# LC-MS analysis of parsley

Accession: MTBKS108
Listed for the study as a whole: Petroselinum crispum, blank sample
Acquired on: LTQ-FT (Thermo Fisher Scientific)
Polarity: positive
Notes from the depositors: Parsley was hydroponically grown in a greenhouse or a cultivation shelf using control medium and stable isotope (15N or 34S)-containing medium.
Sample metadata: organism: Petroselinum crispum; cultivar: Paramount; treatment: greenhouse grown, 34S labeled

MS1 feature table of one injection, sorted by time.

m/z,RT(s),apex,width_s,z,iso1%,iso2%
409.285,71,1.0e3,18,-,-,-
789.299,195,9.1e2,22,-,-,-
789.328,242,8.9e2,14,-,-,-
315.734,287,9.1e2,19,-,-,-
242.123,374,3.3e3,73,-,-,-
242.022,411,2.8e3,189,-,-,-
288.225,435,2.8e3,134,-,-,-
200.995,508,3.1e3,92,-,-,-
183.103,3773,2.5e3,187,-,-,-
246.133,3800,3.3e3,147,-,-,-
377.290,4184,3.3e3,298,-,-,-
334.185,5519,3.4e3,190,-,-,-
599.499,5519,2.2e3,117,-,-,-
448.251,5544,3.3e3,117,-,-,-
